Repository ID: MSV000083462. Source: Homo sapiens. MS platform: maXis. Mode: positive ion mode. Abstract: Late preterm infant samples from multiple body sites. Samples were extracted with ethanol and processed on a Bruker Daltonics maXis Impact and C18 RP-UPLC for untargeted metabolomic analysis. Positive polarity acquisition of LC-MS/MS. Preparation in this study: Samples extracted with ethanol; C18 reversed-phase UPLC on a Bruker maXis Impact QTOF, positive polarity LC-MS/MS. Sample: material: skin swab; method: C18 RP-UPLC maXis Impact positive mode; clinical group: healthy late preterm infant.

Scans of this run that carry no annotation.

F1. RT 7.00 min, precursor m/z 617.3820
89.0620:24 121.0663:28 133.0878:51 177.1147:24 247.2096:35 291.2353:24 476.0022:21 477.9967:35 540.0142:89 558.0243:34 614.3702:101 614.8724:58 615.3728:29 617.3798:999

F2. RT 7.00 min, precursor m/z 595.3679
89.0624:22 121.0663:26 133.0876:39 144.0779:16 177.1153:19 247.2097:31 291.2368:18 407.2112:12 451.2379:20 495.2636:11 592.3571:94 592.8600:61 593.3615:41 595.3664:999

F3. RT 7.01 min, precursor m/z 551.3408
89.0618:29 121.0671:37 133.0870:37 177.1146:25 247.2095:42 291.2365:16 407.2107:20 451.2357:22 495.2646:15 548.3301:95 548.8336:67 549.3295:67 549.6591:28 551.3379:999

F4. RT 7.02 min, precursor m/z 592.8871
89.0609:458 102.0679:176 121.0658:484 133.0878:999 144.0790:398 147.0802:189 165.0923:180 166.0928:297 177.1158:407 247.2093:751 291.2364:404 407.2089:282 451.2377:339 495.2665:233

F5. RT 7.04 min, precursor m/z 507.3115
89.0614:39 121.0667:46 133.0878:47 147.0809:18 165.0937:24 177.1148:34 247.2057:25 251.0837:21 407.2106:23 451.2424:35 504.3024:124 504.8052:116 505.2994:184 507.3111:999

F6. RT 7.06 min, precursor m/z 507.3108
89.0607:47 121.0645:36 133.0869:52 144.0780:21 149.0609:83 177.1107:30 218.1027:21 247.2072:44 407.2127:27 451.2349:31 504.3010:149 504.8022:123 505.3023:131 507.3108:999

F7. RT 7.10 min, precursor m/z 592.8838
89.0616:365 121.0645:518 133.0877:999 147.0818:262 165.0921:227 166.0950:300 177.1132:363 247.2060:790 248.2105:227 291.2341:722 407.2070:256 451.2350:304 589.3949:582 590.4022:355

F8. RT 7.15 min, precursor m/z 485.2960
89.0621:125 105.0363:95 121.0657:175 133.0836:115 165.0939:99 247.2096:279 251.0820:60 291.2389:77 419.1865:168 437.1909:72 482.2906:192 482.7906:76 483.2933:168 485.2986:999

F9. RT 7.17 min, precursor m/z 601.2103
133.0865:14 163.0758:16 233.0801:173 234.0834:23 261.1122:12 365.1392:27 381.0989:245 382.1013:52 479.1739:39 480.1817:11 599.3590:15 601.2101:999

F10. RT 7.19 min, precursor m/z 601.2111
133.0867:10 233.0802:180 234.0840:21 261.1107:16 365.1384:23 381.0984:194 382.1036:43 409.1287:9 421.1266:9 479.1738:125 480.1785:29 599.3674:10 601.2108:999

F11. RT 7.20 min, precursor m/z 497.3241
89.0611:57 133.0880:51 177.1139:25 241.2237:23 261.1140:19 337.1151:18 433.1967:62 451.2103:31 472.3027:19 494.3145:130 494.8199:81 495.2918:40 495.3193:41 497.3242:999

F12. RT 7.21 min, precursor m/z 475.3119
89.0619:79 133.0865:30 144.0798:36 177.1093:25 233.0681:26 449.1736:35 451.2089:22 472.1838:25 472.3023:185 472.8027:138 473.3493:537 475.3119:999

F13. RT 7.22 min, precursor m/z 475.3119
89.0595:35 133.0868:84 144.0796:29 177.1138:39 449.1745:45 472.3031:209 472.8072:165 473.3508:723 475.3112:999

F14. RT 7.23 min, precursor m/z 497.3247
89.0616:49 133.0886:23 166.0871:15 177.1116:28 233.0685:15 375.1993:15 433.1974:45 451.2126:30 494.3161:121 494.8160:87 495.2719:14 495.3166:44 495.8236:15 497.3252:999

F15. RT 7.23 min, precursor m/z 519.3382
89.0606:31 133.0874:50 177.1109:24 449.1707:30 474.1859:24 516.3297:63 516.3870:20 516.8303:83 517.3776:471 519.3375:999

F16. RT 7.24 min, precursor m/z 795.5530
793.5335:17 795.5520:999

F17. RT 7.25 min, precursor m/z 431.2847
89.0602:52 163.0301:43 233.0684:41 251.0807:55 274.1844:42 406.2645:56 406.7592:51 428.2768:250 428.7792:351 429.3229:999 429.7799:56 431.2858:636

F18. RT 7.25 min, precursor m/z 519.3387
89.0607:25 133.0885:31 177.1135:18 251.0762:15 449.1666:33 451.1684:28 474.1868:22 476.1861:14 516.3276:85 516.3751:28 516.8339:79 517.3770:348 519.3381:999

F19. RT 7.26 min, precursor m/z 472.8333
85.1027:254 89.0626:280 124.0814:277 133.0876:999 137.0956:323 177.1147:372 207.0539:353 233.0712:297 277.0984:435 333.1962:264 377.2177:320 450.2936:333 470.2816:396 470.7831:415

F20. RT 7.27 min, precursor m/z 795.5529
793.5383:10 795.5530:999

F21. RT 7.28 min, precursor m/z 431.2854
89.0622:91 133.0852:49 207.0526:52 218.1019:54 251.0814:106 277.0971:53 406.7626:57 409.1703:52 428.2744:903 428.7786:555 429.2812:271 429.3232:876 429.7774:53 431.2846:999

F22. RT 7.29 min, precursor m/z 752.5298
749.5065:21 750.5142:16 752.5295:999

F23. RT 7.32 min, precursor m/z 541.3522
85.1049:11 89.0603:30 105.0335:8 133.0872:57 144.0768:12 177.1133:33 188.1053:10 230.1563:10 318.2079:11 538.3411:75 538.8400:52 539.1990:11 539.3465:37 541.3510:999

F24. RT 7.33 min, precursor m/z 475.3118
89.0605:46 133.0852:45 472.3002:170 472.8062:149 473.3499:643 475.3104:999

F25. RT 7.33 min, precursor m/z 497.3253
89.0600:29 102.0677:11 133.0878:32 177.1157:24 221.1411:11 333.1895:16 415.1874:18 433.1986:15 451.2097:12 494.3178:119 494.8169:86 495.3175:40 495.8160:11 497.3249:999

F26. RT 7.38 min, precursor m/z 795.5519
795.5521:999

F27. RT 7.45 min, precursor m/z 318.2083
105.0349:115 149.0611:274 150.0628:172 161.0666:223 163.0300:176 181.0378:126 183.0784:116 205.0922:181 207.0550:266 227.1092:124 233.0717:163 251.0836:442 277.1014:293 318.2082:999

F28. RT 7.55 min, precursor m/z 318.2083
105.0329:126 149.0602:341 150.0647:147 161.0656:191 189.0443:145 205.0895:113 207.0577:220 225.0656:107 227.1079:116 233.0709:201 251.0809:291 277.0999:276 296.1962:137 318.2074:999

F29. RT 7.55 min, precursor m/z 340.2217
105.0341:361 163.0280:98 163.0768:340 189.0467:88 205.0935:101 207.0567:263 225.0639:85 233.0700:174 251.0821:326 277.0972:332 298.2784:92 318.2096:152 321.1236:107 340.2198:999

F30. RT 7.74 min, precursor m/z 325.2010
184.2066:139 186.2220:999 187.2247:80 197.0106:71 269.1360:42 325.2014:187

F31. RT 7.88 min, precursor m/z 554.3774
337.1055:20 551.3742:29 551.8759:28 552.3653:16 554.3766:999

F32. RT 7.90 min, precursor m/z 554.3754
337.0987:20 551.3632:57 551.8654:24 554.3751:999

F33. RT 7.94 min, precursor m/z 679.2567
337.1063:541 338.1104:93 365.1377:999 366.1418:193 677.4857:466

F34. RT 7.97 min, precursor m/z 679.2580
337.1057:475 338.1112:83 365.1381:999 366.1417:206 677.4857:468

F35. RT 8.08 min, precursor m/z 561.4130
117.0920:95 261.1099:93 337.1078:54 559.3860:999

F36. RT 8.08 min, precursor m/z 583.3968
177.1126:22 267.1564:30 337.1046:30 365.1286:20 558.0182:26 580.8777:28 581.3756:25 583.3949:999

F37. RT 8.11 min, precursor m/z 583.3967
95.0887:15 117.0887:17 337.0987:17 365.1388:17 558.0233:27 580.8832:22 581.2917:18 581.3636:18 583.3950:999

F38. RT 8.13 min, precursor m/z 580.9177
133.0867:493 267.1558:500 337.1062:999 365.1357:525 579.2858:626 579.3445:784

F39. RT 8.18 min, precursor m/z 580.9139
162.9799:76 180.9902:390 199.0018:82 216.9921:94 219.0076:57 235.0005:320 237.0533:88 244.9843:165 262.9960:999 263.9991:91 293.1161:54 319.0594:166 393.1324:58 449.1939:73

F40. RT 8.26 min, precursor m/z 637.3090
147.1159:47 337.0251:181 393.0884:286 394.0910:50 469.1212:54 525.1829:269 526.1859:73 581.2459:999 582.2489:315 583.2516:52 637.3095:384

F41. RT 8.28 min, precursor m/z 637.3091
147.1171:76 239.0474:45 337.0254:269 393.0883:374 394.0922:66 469.1203:63 525.1837:307 526.1882:82 581.2455:999 582.2492:310 583.2536:53 637.3087:359

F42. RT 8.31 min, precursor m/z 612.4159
365.1423:19 393.3524:18 563.3809:22 609.3373:25 609.3900:39 609.4304:28 609.8521:25 610.3427:19 612.4172:999

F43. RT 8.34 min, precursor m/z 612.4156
198.9985:17 233.1780:12 283.2673:38 317.1740:19 337.1051:14 417.2371:13 561.2567:16 608.8737:17 609.3467:32 609.4105:40 609.8779:16 610.3182:13 610.4161:13 612.4161:999

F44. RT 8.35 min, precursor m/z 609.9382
117.0903:246 209.0581:272 265.1206:218 337.1032:153 367.1163:177 389.2548:153 445.3108:166 607.4172:181 608.3764:999

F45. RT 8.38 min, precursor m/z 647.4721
337.1063:999 338.1096:87 647.4733:473

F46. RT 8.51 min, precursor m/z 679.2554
337.1052:480 338.1077:101 365.1368:999 366.1418:245

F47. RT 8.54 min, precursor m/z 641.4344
117.0885:16 175.1327:13 325.2021:112 326.2037:16 337.1046:82 338.1093:22 389.2527:13 638.3829:18 639.3721:22 639.4246:16 641.4366:999

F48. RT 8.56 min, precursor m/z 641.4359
186.1197:11 297.2807:9 325.1994:83 326.2085:16 337.1069:57 338.1058:16 389.2552:10 447.2913:8 638.4164:16 639.4055:19 639.4360:21 641.4377:999

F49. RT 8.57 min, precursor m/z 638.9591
233.1780:215 297.2802:162 309.2827:177 325.1969:999 326.2008:256 331.2171:194 337.1033:835 338.1065:164 389.2467:173 447.2959:200 505.3341:143 545.3722:160 635.4347:205 637.4011:236

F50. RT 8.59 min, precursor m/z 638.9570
117.0920:301 325.1974:901 326.2082:260 331.2106:243 337.1016:999 338.1118:220 389.2481:253 505.3376:269 635.4323:199 637.3826:188

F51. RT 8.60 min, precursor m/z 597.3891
574.8918:57 595.3550:80 595.4093:47 597.3914:999

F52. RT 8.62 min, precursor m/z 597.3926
87.0452:101 574.3938:77 595.4173:63 597.3919:999

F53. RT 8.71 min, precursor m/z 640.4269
115.0734:36 325.1970:173 326.2079:42 337.1047:133 353.1797:35 637.3551:32 637.3965:36 637.9174:39 638.3796:32 640.4283:999

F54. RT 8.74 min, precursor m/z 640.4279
115.0774:38 325.1992:301 326.2131:34 337.1054:155 338.1058:58 637.3584:43 637.4057:89 638.3778:36 638.4365:49 640.4276:999

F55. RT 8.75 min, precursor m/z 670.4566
117.0927:15 175.1298:11 325.1940:11 337.1008:10 365.1374:35 447.3032:10 667.4005:34 667.4393:33 667.5125:24 668.4125:24 668.4835:15 668.5217:17 670.4573:999

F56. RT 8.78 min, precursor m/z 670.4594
117.0915:8 175.1309:10 233.1746:8 325.1986:15 365.1310:17 389.2550:12 447.2937:12 667.4136:30 667.5087:20 668.4145:10 668.4995:11 670.4578:999

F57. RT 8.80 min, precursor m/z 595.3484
465.2153:61 539.2889:124 592.3956:37 593.3358:87 595.3517:999

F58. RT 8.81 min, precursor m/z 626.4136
541.0114:95 622.0323:42 623.0347:999 624.0402:256 626.4146:174

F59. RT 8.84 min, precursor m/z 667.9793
157.1054:81 175.1304:58 295.2211:57 357.2588:172 358.2639:64 365.1355:95 389.2472:93 401.2892:113 407.1889:50 437.2354:58 505.3238:82 563.3868:48 665.4385:999 666.4410:486

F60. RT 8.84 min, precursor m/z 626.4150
541.0112:105 559.0231:42 623.0345:999 624.0370:235 626.4124:116

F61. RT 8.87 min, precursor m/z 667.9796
117.0917:84 175.1394:59 279.0585:109 295.2172:71 313.2343:61 323.0884:82 357.2656:181 365.1298:71 401.2930:112 437.2293:65 505.3360:68 664.4631:72 665.4383:999 666.4413:364

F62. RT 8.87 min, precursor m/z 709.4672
117.0918:51 323.0847:87 337.1021:69 357.2653:94 365.1371:948 366.1375:155 401.2912:117 447.2957:61 621.4167:52 706.4655:122 706.9709:189 707.3925:102 707.4898:187 709.4645:999

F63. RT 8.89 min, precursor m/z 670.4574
365.1301:26 407.2060:33 667.0800:15 667.4070:54 667.4517:35 668.4003:23 668.4765:20 670.4557:999

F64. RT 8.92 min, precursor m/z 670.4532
325.1980:54 337.1058:44 365.1389:55 407.1982:25 666.4396:29 667.4127:92 668.4453:63 670.4550:999

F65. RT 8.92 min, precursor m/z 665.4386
197.0087:68 313.2383:71 314.2373:40 323.0860:85 325.2002:116 337.1043:52 357.2638:172 358.2607:82 365.1371:86 401.2843:57 662.4417:76 663.4604:254 665.4398:999

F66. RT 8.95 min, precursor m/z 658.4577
115.0741:110 156.0945:45 157.1261:41 282.2803:80 387.2361:43 445.2758:75 638.6066:57 655.4302:999 655.9365:799 656.4373:283 656.9390:115

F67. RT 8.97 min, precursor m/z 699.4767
117.0890:17 175.1341:15 233.1760:8 331.2162:7 337.1033:14 365.1405:7 389.2496:13 447.2972:9 563.3782:14 697.5271:8 699.4785:999

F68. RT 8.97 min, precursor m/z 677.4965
108.0865:57 117.0914:53 175.1337:60 337.1048:465 338.1096:96 365.1369:999 366.1388:163

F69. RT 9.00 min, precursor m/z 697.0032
117.0927:861 157.1050:451 157.1234:365 186.1264:384 313.1980:328 331.2135:343 389.2523:369 390.2575:503 447.2912:377 505.3308:447 563.3745:507 621.4233:567 693.4717:332 695.4717:999

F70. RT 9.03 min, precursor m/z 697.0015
115.0747:672 117.0908:722 157.1012:993 175.1321:892 337.1057:576 384.3309:711 389.2549:863 401.3525:779 563.3834:784 622.4266:683 665.5939:722 693.4619:999 694.4653:892 695.4446:705

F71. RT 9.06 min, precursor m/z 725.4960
175.1337:42 337.1058:52 621.4260:45 723.4017:43 723.4856:132 723.6032:999 725.4968:367

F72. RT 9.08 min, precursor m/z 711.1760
108.0863:202 115.0725:126 117.0910:96 137.1075:81 175.1292:94 323.0877:82 337.1073:108 365.1325:433 366.1400:298 401.2773:67 445.3159:69 707.4928:65 708.4812:76 709.4673:999

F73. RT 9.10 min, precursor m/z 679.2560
117.0912:42 337.1049:525 338.1089:102 364.3607:46 365.1363:999 366.1398:249 381.3851:257 382.3878:67 645.6300:268 646.6346:100 677.4445:92

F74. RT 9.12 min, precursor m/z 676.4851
117.0920:46 175.1326:57 337.1056:545 338.1061:49 365.1366:999 366.1385:137 381.3855:53 645.6245:45

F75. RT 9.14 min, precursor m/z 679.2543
117.0918:55 337.1046:511 338.1088:106 365.1371:999 366.1407:233 381.3871:157 645.6305:190 646.6380:40 677.4479:62

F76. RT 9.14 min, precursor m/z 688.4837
115.0757:323 175.1349:79 231.1577:74 387.2380:125 445.2758:138 447.2943:79 503.3291:111 505.3347:103 561.3723:88 661.9551:99 684.9545:999 685.4567:606 685.9550:254 686.4581:93

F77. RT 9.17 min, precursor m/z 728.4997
117.0917:14 175.1359:9 389.2561:9 447.2881:16 563.3741:13 621.4252:14 679.4703:10 724.9731:13 725.4956:113 725.8289:141 726.1674:112 726.5017:58 726.8217:8 728.4996:999

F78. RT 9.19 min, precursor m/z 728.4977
117.0905:16 175.1317:8 337.1107:11 389.2519:15 390.2533:7 447.2934:16 505.3478:9 679.4675:11 725.4962:97 725.8306:82 726.1667:78 726.5025:22 726.8334:14 728.4985:999

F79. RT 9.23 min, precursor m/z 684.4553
295.0058:45 337.1058:115 338.1136:74 365.1360:49 366.1388:84 367.1410:131 381.3875:182 382.3886:52 645.6216:106 646.6443:55 661.4512:65 680.9428:46 684.4547:999

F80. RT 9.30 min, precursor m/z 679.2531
337.1056:495 338.1076:120 365.1363:999 366.1391:220 367.1490:46 645.6357:42

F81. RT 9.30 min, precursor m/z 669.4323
325.2043:41 337.1062:41 365.1403:92 646.4282:58 646.9217:52 666.4429:110 667.4018:146 669.4323:999

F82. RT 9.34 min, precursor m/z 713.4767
87.0430:51 108.0857:60 115.0748:62 117.0908:78 175.1331:96 233.1732:43 337.1080:52 387.2339:58 447.2893:54 563.3783:54 621.4199:58 679.4619:45 711.4304:89 713.4769:999

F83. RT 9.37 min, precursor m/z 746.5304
117.0910:999 157.1046:391 175.1322:576 186.1217:337 233.1742:487 313.2005:295 331.2069:406 389.2512:769 447.2925:822 505.3337:609 563.3796:588 621.4196:456 679.4601:437 737.5046:415

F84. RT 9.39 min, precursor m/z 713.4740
87.0413:52 99.0804:52 108.0844:84 115.0761:68 117.0907:42 175.1287:51 313.2040:43 337.1068:102 389.2514:46 447.2923:60 505.3371:75 690.4750:50 711.4450:84 713.4751:999

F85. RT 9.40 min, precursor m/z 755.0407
117.0936:495 175.1330:587 186.1248:826 215.1513:385 331.2088:489 337.1038:549 389.2509:701 447.2929:835 505.3352:999 563.3650:513 621.4212:590 679.4610:716 680.4645:441 753.4936:987

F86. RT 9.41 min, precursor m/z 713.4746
108.0870:74 117.0912:130 166.1285:116 175.1328:93 186.1247:79 337.1080:69 389.2492:59 409.7675:61 447.2942:65 505.3378:66 563.3799:75 621.4210:77 711.4294:116 713.4749:999

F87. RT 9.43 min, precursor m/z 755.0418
117.0896:464 157.1027:237 175.1332:447 244.1640:315 313.1997:530 337.1072:284 389.2523:723 447.2954:709 505.3447:491 563.3800:348 621.4229:494 679.4622:400 737.5189:458 753.4905:999

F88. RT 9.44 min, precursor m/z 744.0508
115.0763:562 117.0905:757 157.1037:362 157.1211:418 175.1329:422 186.1225:321 233.1731:346 313.1999:363 389.2491:607 447.2912:999 505.3374:643 563.3782:743 621.4180:651 679.4620:601

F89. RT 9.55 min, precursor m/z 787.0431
117.0913:13 175.1329:11 186.1252:9 233.1753:10 389.2522:16 447.2869:14 563.3762:22 564.3715:11 621.3912:9 621.4282:9 679.4572:17 737.4880:8 785.5273:49 787.0425:999

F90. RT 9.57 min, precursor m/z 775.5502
115.0744:319 117.0899:696 157.1038:292 175.1327:639 186.1236:357 233.1766:311 331.2088:264 389.2505:900 447.2946:999 505.3379:750 563.3777:641 621.4200:685 679.4584:602 737.5070:473

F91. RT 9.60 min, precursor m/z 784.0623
117.0918:781 175.1330:563 186.1262:942 337.1054:502 389.2517:999 447.2981:936 448.2977:566 505.3365:879 563.3663:629 619.4031:379 622.4257:386 679.4631:417 725.8220:443 737.5203:427
